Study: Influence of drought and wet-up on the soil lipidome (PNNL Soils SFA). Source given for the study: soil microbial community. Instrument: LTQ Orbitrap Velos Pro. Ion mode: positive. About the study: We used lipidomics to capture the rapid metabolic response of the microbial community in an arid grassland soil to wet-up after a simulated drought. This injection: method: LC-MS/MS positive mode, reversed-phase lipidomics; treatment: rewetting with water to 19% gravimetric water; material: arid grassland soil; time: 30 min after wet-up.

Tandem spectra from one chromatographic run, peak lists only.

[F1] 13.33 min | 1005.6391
dominant (>50%):
892.583
major (15-50%):
555.309	779.546	987.647
minor (4-15%):
424.258	614.461	632.488	761.566	874.568	977.716
trace (<4%):
311.121	451.413

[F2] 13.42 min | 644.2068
dominant (>50%):
595.002
major (15-50%):
356.964	371.023	373.025	447.069	609.115	626.485
minor (4-15%):
222.942	355.002	356.052	372.002	445.062	579.057	625.414

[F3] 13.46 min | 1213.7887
dominant (>50%):
938.710	1085.785	1195.937
major (15-50%):
717.540	827.582	828.599	937.691	1084.633
minor (4-15%):
713.428	714.338	825.681	826.605	936.692	1181.898

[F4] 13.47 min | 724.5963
dominant (>50%):
679.546
major (15-50%):
706.628
minor (4-15%):
676.712	677.734	705.657
trace (<4%):
231.107

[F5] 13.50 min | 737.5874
dominant (>50%):
719.610
major (15-50%):
679.603	701.625	718.677
minor (4-15%):
691.659	692.609	720.615
trace (<4%):
669.483	677.407

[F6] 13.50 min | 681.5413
dominant (>50%):
403.149	422.381	423.385	450.376	451.379	645.628
major (15-50%):
381.383	421.378	449.372
minor (4-15%):
199.180	227.175	231.170	364.356	421.278

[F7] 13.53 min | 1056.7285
dominant (>50%):
661.372
major (15-50%):
643.377	1038.704
minor (4-15%):
592.336
trace (<4%):
891.739

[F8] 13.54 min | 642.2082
dominant (>50%):
237.079	355.069
major (15-50%):
266.999	281.050	341.016
minor (4-15%):
94.929	149.046	223.063	229.985	285.009	299.060	359.030	429.091	600.001

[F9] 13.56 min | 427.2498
dominant (>50%):
427.250
major (15-50%):
179.001	247.063
minor (4-15%):
194.996	210.990	261.079	263.058	265.073	279.089	329.141
trace (<4%):
164.985	180.980	197.011	277.074

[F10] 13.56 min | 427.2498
dominant (>50%):
178.951	246.983	260.988	329.074
major (15-50%):
194.922	263.061	409.281
minor (4-15%):
164.957	277.000	279.005	343.147	345.138	347.117	371.147

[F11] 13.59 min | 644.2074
dominant (>50%):
595.154	626.435
major (15-50%):
357.007	371.158	373.047	447.128	594.323	609.168	625.441
minor (4-15%):
223.079	356.063	372.159	616.552	627.432

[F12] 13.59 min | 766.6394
dominant (>50%):
679.509	748.648
major (15-50%):
708.649	747.826	749.565
minor (4-15%):
721.547	730.613	731.665
trace (<4%):
231.097	469.413	698.490	706.594	720.747	734.617
